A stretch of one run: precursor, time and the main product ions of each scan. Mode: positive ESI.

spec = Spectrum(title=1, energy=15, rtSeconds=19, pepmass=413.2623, masses=[244.862,248.817,249.832,251.081,273.344,302.144,309.243,317.788,331.815,336.842,339.777,353.845,353.932,355.759], heights=[64,63,83,90,67,71,64,100,100,94,62,76,90,74])

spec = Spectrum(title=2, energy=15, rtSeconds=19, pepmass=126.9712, masses=[118.650,119.226], heights=[31,100])

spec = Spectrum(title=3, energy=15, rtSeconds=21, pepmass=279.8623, masses=[112.995,129.968,134.940,150.917,151.912,166.082,173.875,194.018,198.864,201.046,209.872,209.898,210.878,239.872], heights=[62,63,67,56,52,60,56,94,62,100,60,52,73,75])

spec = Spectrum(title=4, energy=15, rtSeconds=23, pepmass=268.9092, masses=[110.978,146.890,148.920,151.196,161.928,165.926,192.870,204.882,210.876,211.827,215.011,215.780,221.209,228.895], heights=[64,45,72,49,40,42,79,84,100,49,55,40,67,63])

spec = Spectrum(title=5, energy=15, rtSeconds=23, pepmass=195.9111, masses=[118.919,120.954,135.045,138.952,139.950,140.957,141.121,155.080], heights=[56,100,26,79,25,35,25,24])

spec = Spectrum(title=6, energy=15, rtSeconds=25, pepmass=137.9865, masses=[106.933], heights=[100])

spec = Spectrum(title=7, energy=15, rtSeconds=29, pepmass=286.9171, masses=[132.902,152.895,157.898,164.926,187.042,192.870,205.870,209.867,209.873,210.009,210.875,210.880,227.882,245.897], heights=[29,10,11,11,11,15,17,28,100,14,22,17,49,15])

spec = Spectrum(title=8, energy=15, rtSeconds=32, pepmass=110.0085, masses=[109.074], heights=[100])

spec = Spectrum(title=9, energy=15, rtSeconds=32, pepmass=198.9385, masses=[100.951,108.960,108.963,109.963,110.964,112.922,124.937,124.941,126.983,134.969,138.971,143.952,153.887,154.979], heights=[49,83,85,87,96,43,43,78,55,58,51,49,45,100])

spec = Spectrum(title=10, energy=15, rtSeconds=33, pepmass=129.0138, masses=[110.009,112.924], heights=[100,61])

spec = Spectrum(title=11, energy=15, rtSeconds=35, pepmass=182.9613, masses=[100.963,101.974,108.961,110.071,112.104,117.894,121.137,125.892,126.970,134.952,135.020,137.035,142.834,143.980], heights=[45,100,81,48,69,45,53,53,57,98,66,53,48,45])

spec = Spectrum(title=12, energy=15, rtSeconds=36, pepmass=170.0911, masses=[109.076,110.079,117.159,124.085,124.090,125.073,125.090,126.100,126.104,129.013,141.065,153.062,170.090], heights=[100,24,10,28,5,11,11,25,21,7,7,32,52])

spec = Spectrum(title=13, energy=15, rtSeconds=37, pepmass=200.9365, masses=[102.940,102.944,104.939,110.056,112.922,120.953,122.952,138.961,138.965,142.085,142.922,143.967,161.978,198.996], heights=[21,100,18,12,8,82,15,21,6,9,11,23,11,14])

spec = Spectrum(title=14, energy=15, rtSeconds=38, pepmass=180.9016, masses=[100.044,109.898,116.021,126.984,130.134,131.981,132.067,139.155,143.003,150.844,152.136,162.975,168.983,178.993], heights=[70,52,49,94,48,62,51,100,65,71,100,68,62,56])

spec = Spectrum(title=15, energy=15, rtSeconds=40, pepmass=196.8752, masses=[102.872,102.940,122.071,122.972,126.067,136.034,139.051], heights=[48,100,58,81,77,65,97])

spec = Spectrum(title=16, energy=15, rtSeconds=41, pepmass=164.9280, masses=[107.072,123.051], heights=[77,100])

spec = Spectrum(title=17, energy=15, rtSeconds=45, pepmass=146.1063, masses=[103.059,106.040,107.074,109.048,128.106,146.105,146.108], heights=[42,27,31,22,12,93,100])

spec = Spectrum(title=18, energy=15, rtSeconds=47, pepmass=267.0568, masses=[100.076,110.070,119.035,122.024,122.078,131.060,136.061,137.064,152.987,179.080,182.082,207.121,264.770,267.057], heights=[7,52,20,57,12,11,100,22,8,8,11,13,7,10])

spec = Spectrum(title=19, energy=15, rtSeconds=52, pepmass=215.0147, masses=[106.944,110.991,118.920,121.064,123.022,136.004,139.000,157.098,157.131,158.079,168.138,170.079,176.960,190.104], heights=[29,21,100,21,60,38,35,23,31,22,29,30,38,45])

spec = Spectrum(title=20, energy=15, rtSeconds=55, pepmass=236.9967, masses=[103.012,107.096,109.053,114.056,115.101,126.149,127.056,145.073,146.061,149.029,149.083,196.094,224.956,232.872], heights=[51,41,60,46,38,37,37,100,35,73,34,67,41,71])

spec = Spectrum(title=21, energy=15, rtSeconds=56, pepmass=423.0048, masses=[122.974,124.991,136.929,137.040,140.986,168.981,185.000,186.991,230.980,236.999,243.026,275.924,302.801,403.172], heights=[6,100,11,6,9,10,6,20,6,9,9,8,9,9])

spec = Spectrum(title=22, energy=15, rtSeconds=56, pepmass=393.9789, masses=[100.984,112.990,124.991,125.965,150.922,155.949,157.017,157.926,185.005,201.952,201.957,203.002,247.077,361.017], heights=[57,48,63,60,35,66,48,34,39,100,93,37,34,35])

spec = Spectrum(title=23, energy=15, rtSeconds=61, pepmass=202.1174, masses=[100.076,102.015,111.029,115.106,126.090,136.059,141.058,146.059,155.061,156.067,156.135,162.109,185.045,196.966], heights=[67,62,72,100,54,85,59,74,59,62,69,69,77,51])

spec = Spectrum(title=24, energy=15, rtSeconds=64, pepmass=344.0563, masses=[118.919,126.056,139.017,143.116,150.053,152.029,170.041,174.876,180.983,196.078,204.997,234.047,269.060,277.846], heights=[59,55,47,46,100,63,45,86,56,46,60,59,45,60])

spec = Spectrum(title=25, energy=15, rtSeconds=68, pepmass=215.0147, masses=[100.033,115.088,118.919,127.001,128.105,136.928,136.933,139.002,140.959,143.980,144.101,170.058,181.074,203.027], heights=[17,30,100,15,13,20,21,13,13,14,15,23,14,14])

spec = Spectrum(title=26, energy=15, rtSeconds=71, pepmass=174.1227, masses=[104.069,110.972,118.921,128.896,145.011,145.105,146.836,146.871,151.882,156.113,158.101,158.828,169.877,174.121], heights=[51,37,52,38,58,51,100,28,45,34,28,51,35,82])

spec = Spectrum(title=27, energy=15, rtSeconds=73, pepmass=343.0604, masses=[116.001,130.082,146.927,150.090,151.094,164.988,195.014,210.943,226.983,229.152,244.941,265.022,266.054,290.940], heights=[75,87,60,100,66,84,80,62,91,73,62,73,69,62])

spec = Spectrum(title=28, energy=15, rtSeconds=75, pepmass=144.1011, masses=[100.015,101.039,106.059,106.929,110.091,114.067,117.056,119.056,128.050,134.008,134.999,144.100], heights=[4,5,5,4,7,8,4,6,11,5,4,100])

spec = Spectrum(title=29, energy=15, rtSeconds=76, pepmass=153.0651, masses=[108.045,110.059,110.071,135.057,135.087,136.039,138.126,153.064], heights=[33,13,13,10,11,79,13,100])

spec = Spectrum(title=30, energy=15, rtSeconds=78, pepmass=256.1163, masses=[115.051,117.069,118.921,127.055,132.905,134.063,134.895,144.972,157.166,164.930,180.105,180.993,199.930,208.068], heights=[34,100,43,59,55,33,51,54,37,36,36,31,34,46])

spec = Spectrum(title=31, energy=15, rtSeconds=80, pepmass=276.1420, masses=[102.943,114.998,115.935,136.932,144.101,156.038,158.899,168.099,199.058,201.045,210.114,216.107,257.068,276.144], heights=[26,24,27,32,100,23,37,34,62,47,27,23,23,64])

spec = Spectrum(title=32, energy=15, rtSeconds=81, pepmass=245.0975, masses=[102.022,102.046,103.006,118.919,122.953,133.075,151.979,159.082,166.084,169.015,184.049,201.939,245.095,245.101], heights=[30,18,21,22,15,24,19,31,26,15,21,17,60,100])

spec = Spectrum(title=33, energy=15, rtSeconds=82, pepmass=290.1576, masses=[110.975,138.017,139.026,145.993,147.062,148.968,151.004,152.984,159.026,173.967,187.870,208.899,212.864,269.915], heights=[41,35,32,33,36,100,44,40,46,51,35,32,36,43])

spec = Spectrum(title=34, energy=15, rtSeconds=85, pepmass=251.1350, masses=[121.051,122.976,132.905,137.047,148.059,149.905,150.022,151.923,160.061,162.076,170.910,193.063,194.933,240.071], heights=[37,43,57,43,38,44,41,39,40,100,57,38,34,34])

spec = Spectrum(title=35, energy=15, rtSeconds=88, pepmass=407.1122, masses=[150.066,178.021,201.017,223.013,231.085,231.951,232.083,251.026,253.001,298.927,347.922,365.040,389.040,407.111], heights=[6,6,9,6,100,10,7,11,9,7,9,7,6,59])

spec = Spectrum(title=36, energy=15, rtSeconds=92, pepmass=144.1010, masses=[100.954,128.032,144.100], heights=[7,7,100])

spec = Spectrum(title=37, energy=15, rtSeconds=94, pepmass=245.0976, masses=[136.057,140.036,160.063,167.995,174.849,175.083,180.980,184.094,186.089,206.950,215.988,219.897,236.968,245.097], heights=[3,6,3,4,5,4,4,4,3,5,4,3,5,100])

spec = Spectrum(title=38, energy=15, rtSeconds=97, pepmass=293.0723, masses=[116.107,128.047,132.899,161.032,164.024,176.106,181.967,199.055,207.095,209.984,223.036,231.117,233.937,259.983], heights=[42,42,36,100,36,41,45,41,54,38,48,38,44,38])

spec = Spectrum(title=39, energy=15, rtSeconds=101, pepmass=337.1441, masses=[125.069,136.039,140.068,162.076,163.036,163.082,164.982,171.045,174.055,204.031,255.147,298.949,310.098,337.145], heights=[40,24,48,36,27,38,25,25,26,24,30,41,32,100])

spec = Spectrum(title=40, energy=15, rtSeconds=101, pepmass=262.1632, masses=[107.048,126.056,141.152,143.062,147.093,161.001,179.950,183.033,196.012,205.004,220.974,221.130,229.873,262.163], heights=[73,51,77,50,53,51,90,65,57,100,55,59,59,57])

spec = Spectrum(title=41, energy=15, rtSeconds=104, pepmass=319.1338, masses=[124.991,136.039,150.038,178.050,188.050,188.106,189.048,205.929,211.005,214.017,235.013,238.985,256.056,319.134], heights=[1,1,1,2,3,1,1,1,1,2,1,1,2,100])

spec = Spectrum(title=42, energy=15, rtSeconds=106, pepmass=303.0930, masses=[105.068,108.046,110.069,126.906,127.038,129.044,129.055,154.992,156.070,158.998,164.003,172.070,201.005,228.064], heights=[7,6,12,6,100,8,12,8,8,7,6,6,6,7])

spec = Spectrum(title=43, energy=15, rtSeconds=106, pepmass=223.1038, masses=[120.079,123.092,125.025,132.079,133.047,135.065,136.076,138.967,148.023,160.074,165.091,178.087,182.096,191.055], heights=[67,66,63,62,40,38,41,43,79,100,45,83,39,52])

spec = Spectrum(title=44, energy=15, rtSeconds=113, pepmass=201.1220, masses=[103.055,110.096,115.054,130.063,130.067,131.072,136.089,139.008,146.059,147.061,160.038,162.066,162.090,173.068], heights=[66,65,100,94,64,80,63,71,74,63,61,90,63,94])

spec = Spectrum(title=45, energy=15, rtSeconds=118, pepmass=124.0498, masses=[124.037], heights=[100])

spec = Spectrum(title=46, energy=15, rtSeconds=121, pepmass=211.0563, masses=[105.035,107.060,110.062,115.053,116.056,123.091,134.083,155.090,166.086,167.070,168.043,170.062,173.017,211.058], heights=[46,45,56,63,64,55,54,40,40,53,42,42,42,100])

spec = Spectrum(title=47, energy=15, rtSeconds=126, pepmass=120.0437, masses=[102.777,103.053,116.440,118.075,120.045], heights=[45,100,45,58,65])

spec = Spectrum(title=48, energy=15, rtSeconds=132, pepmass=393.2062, masses=[219.061,393.206], heights=[1,100])

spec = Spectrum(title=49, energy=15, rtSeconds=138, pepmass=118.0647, masses=[103.052,118.064], heights=[2,100])

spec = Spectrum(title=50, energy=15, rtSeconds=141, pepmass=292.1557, masses=[124.990,130.087,139.053,142.998,146.054,147.047,148.036,159.077,167.050,174.021,176.964,193.015,230.138,292.156], heights=[10,9,12,10,10,11,10,11,10,39,20,10,10,100])

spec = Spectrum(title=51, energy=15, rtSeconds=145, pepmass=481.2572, masses=[481.257], heights=[100])

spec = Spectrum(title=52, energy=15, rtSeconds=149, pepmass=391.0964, masses=[177.050,177.056,186.068,188.081,189.086,214.059,215.047,215.052,216.080,218.083,259.082,260.081,373.092,391.095], heights=[16,8,11,32,8,30,7,9,7,10,100,7,7,85])

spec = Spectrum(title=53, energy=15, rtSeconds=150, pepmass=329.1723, masses=[106.075,107.085,123.114,125.023,131.084,149.092,155.087,159.115,185.088,246.146,248.132,253.097,282.173,329.171], heights=[53,58,43,33,77,50,37,39,33,38,39,36,74,100])

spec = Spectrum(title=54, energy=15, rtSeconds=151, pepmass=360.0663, masses=[149.040,150.027,155.080,161.099,173.135,188.967,193.057,193.981,209.095,209.130,223.145,225.041,259.004,322.079], heights=[59,74,76,100,81,62,57,54,66,54,66,59,56,97])

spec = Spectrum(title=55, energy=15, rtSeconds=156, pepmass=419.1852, masses=[118.918,161.084,181.061,181.998,192.948,237.046,243.064,246.114,247.092,247.128,250.067,290.095,345.021,419.186], heights=[36,52,30,31,35,42,36,66,30,32,31,36,30,100])

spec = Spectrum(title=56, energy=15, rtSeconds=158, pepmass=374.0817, masses=[157.100,175.116,212.949,256.026,268.105,294.069,294.077,303.856,305.088,326.669,341.155,356.068,356.075,374.085], heights=[32,46,33,38,32,30,32,57,34,31,44,38,100,48])

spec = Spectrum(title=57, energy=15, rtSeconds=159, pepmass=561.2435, masses=[116.072,121.101,158.975,237.038,251.022,272.087,293.092,304.082,339.126,354.096,386.189,484.966,502.603,561.243], heights=[3,3,3,3,3,2,2,3,3,3,2,4,3,100])

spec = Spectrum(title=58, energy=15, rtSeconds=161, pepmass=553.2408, masses=[437.232,438.233,495.237,496.242,497.246,553.241], heights=[16,2,31,7,2,100])

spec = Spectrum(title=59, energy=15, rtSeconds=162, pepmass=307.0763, masses=[133.982,136.969,139.033,162.985,175.003,186.102,189.069,206.003,209.871,227.883,238.050,250.895,268.909,294.207], heights=[29,14,19,17,21,13,16,16,100,33,22,21,21,17])

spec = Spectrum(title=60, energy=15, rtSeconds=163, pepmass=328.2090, masses=[119.016,131.083,138.089,146.054,154.089,163.967,165.021,166.190,209.873,227.879,234.068,257.080,304.990,328.209], heights=[27,43,24,22,26,32,100,23,97,67,25,26,22,29])

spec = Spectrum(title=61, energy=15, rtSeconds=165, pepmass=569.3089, masses=[569.308], heights=[100])

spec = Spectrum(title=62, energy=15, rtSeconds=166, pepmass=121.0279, masses=[111.514,121.028], heights=[16,100])

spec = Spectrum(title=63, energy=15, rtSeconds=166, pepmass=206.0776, masses=[105.057,105.069,121.027,122.058,122.103,134.098,135.043,146.109,150.945,151.046,152.019,159.079,165.966,180.006], heights=[54,62,54,56,53,91,53,58,76,58,100,64,62,56])

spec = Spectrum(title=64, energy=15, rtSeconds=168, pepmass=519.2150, masses=[160.074,182.012,199.021,234.005,248.948,258.065,343.187,344.187,345.136,357.001,372.999,436.960,438.959,519.215], heights=[6,12,44,8,22,6,72,18,7,16,7,26,10,100])

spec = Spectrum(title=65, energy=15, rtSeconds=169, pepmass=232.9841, masses=[124.895,128.049,132.055,132.903,136.049,137.059,142.073,142.979,146.972,149.016,153.029,154.032,160.072,219.121], heights=[32,30,38,93,35,40,32,37,49,45,100,38,50,40])

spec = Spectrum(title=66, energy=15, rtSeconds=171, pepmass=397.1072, masses=[114.066,141.130,147.981,147.985,161.973,162.056,163.990,190.977,191.983,207.009,221.075,221.081,252.135,359.903], heights=[17,15,18,17,18,22,15,20,15,18,100,41,17,19])

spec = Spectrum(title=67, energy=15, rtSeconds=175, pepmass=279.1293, masses=[133.980,134.097,145.062,156.889,171.035,174.024,181.958,196.042,198.078,201.044,216.079,223.146,224.104,279.127], heights=[62,52,77,46,60,47,34,39,37,75,39,42,34,100])

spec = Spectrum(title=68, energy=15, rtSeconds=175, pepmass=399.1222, masses=[117.012,127.123,158.813,163.039,223.062,223.094,224.061,225.080,227.124,263.013,305.010,319.038,381.027,382.139], heights=[23,21,20,26,56,37,35,38,100,27,24,23,23,20])

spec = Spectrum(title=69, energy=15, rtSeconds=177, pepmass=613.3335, masses=[613.334], heights=[100])

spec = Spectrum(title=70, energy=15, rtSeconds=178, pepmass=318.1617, masses=[132.071,147.041,153.021,174.095,179.013,179.988,184.889,187.074,217.986,225.144,244.088,264.016,276.842,279.963], heights=[73,58,77,42,49,100,52,45,47,72,61,64,52,45])

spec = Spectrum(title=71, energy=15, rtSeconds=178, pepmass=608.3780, masses=[133.085,185.075,221.048,274.145,311.094,337.028,348.188,353.107,354.039,383.061,423.502,486.522,505.685,515.587], heights=[84,64,61,67,78,62,78,53,53,71,61,56,100,61])

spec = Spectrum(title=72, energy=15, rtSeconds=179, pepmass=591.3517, masses=[195.012,209.067,211.058,214.981,224.028,233.070,235.015,239.998,269.122,285.868,354.005,393.111,430.899,442.134], heights=[41,39,38,39,49,48,46,36,73,52,100,43,49,38])

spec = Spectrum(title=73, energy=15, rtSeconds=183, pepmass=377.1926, masses=[121.981,128.000,200.067,211.093,227.068,237.058,244.134,245.094,250.095,257.996,267.104,291.038,338.065,377.190], heights=[91,57,62,74,60,58,70,60,74,77,74,83,62,100])

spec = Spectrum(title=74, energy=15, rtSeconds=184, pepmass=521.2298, masses=[221.081,227.067,232.996,239.036,265.075,278.112,281.134,283.088,283.096,294.024,326.138,368.934,383.905,397.125], heights=[27,13,12,18,14,27,15,100,66,20,18,16,15,15])

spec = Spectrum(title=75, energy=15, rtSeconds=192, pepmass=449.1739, masses=[112.077,126.973,177.055,203.012,214.059,217.028,230.049,253.042,277.175,340.178,352.906,379.061,393.208,449.173], heights=[80,73,80,56,68,53,55,48,62,52,48,100,60,73])

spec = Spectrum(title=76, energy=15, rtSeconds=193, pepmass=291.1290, masses=[105.000,107.049,119.085,145.033,147.070,160.989,162.972,177.023,185.088,189.020,193.102,201.973,215.081,216.088], heights=[44,46,44,100,56,44,43,47,57,100,51,46,44,50])

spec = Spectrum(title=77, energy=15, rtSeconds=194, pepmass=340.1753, masses=[104.061,116.022,125.105,145.049,158.055,159.826,164.007,173.042,200.983,243.093,261.053,327.309,334.120,340.178], heights=[61,55,71,95,59,81,54,100,79,54,53,72,56,65])

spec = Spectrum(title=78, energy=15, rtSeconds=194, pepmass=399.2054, masses=[108.078,119.016,148.076,149.000,191.037,207.067,208.072,208.942,209.093,222.994,281.956,286.877,379.278,399.201], heights=[8,6,7,6,6,100,22,9,6,7,6,6,7,48])

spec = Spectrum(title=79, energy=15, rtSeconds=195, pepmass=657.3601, masses=[108.044,138.964,176.072,225.079,253.068,267.092,332.861,334.930,373.686,420.873,467.492,481.108,628.792,657.358], heights=[6,5,6,5,4,4,4,4,4,7,4,7,5,100])

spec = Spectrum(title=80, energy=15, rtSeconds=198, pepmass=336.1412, masses=[107.034,125.024,147.043,149.966,161.062,175.038,182.119,190.979,193.026,194.111,262.055,290.079,300.905,336.144], heights=[32,100,31,72,30,44,31,26,32,63,31,39,52,28])

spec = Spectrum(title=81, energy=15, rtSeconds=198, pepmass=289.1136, masses=[117.068,125.955,141.070,147.041,155.089,159.061,165.070,183.057,194.975,201.091,201.101,211.869,247.107,289.112], heights=[20,29,27,22,25,22,28,33,24,26,44,27,33,100])

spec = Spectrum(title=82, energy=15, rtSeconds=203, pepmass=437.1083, masses=[157.033,162.985,199.047,210.127,260.094,261.077,267.084,275.092,289.071,297.870,313.069,320.026,352.106,419.449], heights=[70,83,45,42,65,44,54,100,39,40,46,41,40,49])

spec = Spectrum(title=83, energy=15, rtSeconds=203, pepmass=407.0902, masses=[103.053,130.064,143.033,189.888,229.055,231.061,231.096,235.159,235.165,241.013,242.001,249.917,262.966,348.968], heights=[19,18,30,19,22,34,23,23,100,28,19,36,19,25])

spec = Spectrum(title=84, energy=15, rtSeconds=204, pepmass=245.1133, masses=[116.059,133.029,133.085,142.026,149.904,152.905,161.959,165.019,190.934,191.065,191.102,197.998,211.115,221.986], heights=[79,100,92,58,83,48,58,54,85,52,52,48,88,60])

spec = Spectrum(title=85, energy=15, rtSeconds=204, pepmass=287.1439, masses=[117.068,119.088,131.046,142.077,154.077,160.990,169.064,170.002,183.115,184.077,185.029,211.070,225.079,239.949], heights=[69,31,39,33,40,55,33,29,28,32,32,100,38,28])

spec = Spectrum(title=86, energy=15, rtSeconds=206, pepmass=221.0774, masses=[110.972,115.053,118.039,136.148,137.007,138.962,140.912,147.073,153.102,185.114,185.129,186.901,187.004,189.024], heights=[52,76,89,46,46,76,52,48,56,46,48,100,55,80])

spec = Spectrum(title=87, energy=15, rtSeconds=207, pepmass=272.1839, masses=[117.056,132.903,144.973,144.995,148.918,159.028,165.074,183.080,184.929,186.129,187.059,198.126,200.058,244.038], heights=[67,98,100,84,69,98,72,84,66,66,66,86,67,100])

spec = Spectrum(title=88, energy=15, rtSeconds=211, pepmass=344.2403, masses=[115.054,117.069,129.067,131.084,154.077,159.114,159.120,170.055,171.114,178.074,209.870,211.074,217.098,301.084], heights=[81,62,38,32,29,100,31,34,26,37,27,27,30,35])

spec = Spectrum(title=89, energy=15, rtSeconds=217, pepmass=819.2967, masses=[403.133,421.143,422.147], heights=[5,100,19])

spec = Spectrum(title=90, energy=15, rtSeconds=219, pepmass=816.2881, masses=[403.134,421.143], heights=[5,100])

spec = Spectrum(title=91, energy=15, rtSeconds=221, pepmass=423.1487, masses=[117.069,159.119,165.053,203.068,232.108,275.054,275.063,281.074,288.125,317.066,317.113,321.102,404.130,423.147], heights=[51,28,49,29,41,36,23,100,49,30,23,24,53,30])

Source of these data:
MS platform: Waters SYNAPT G2-S
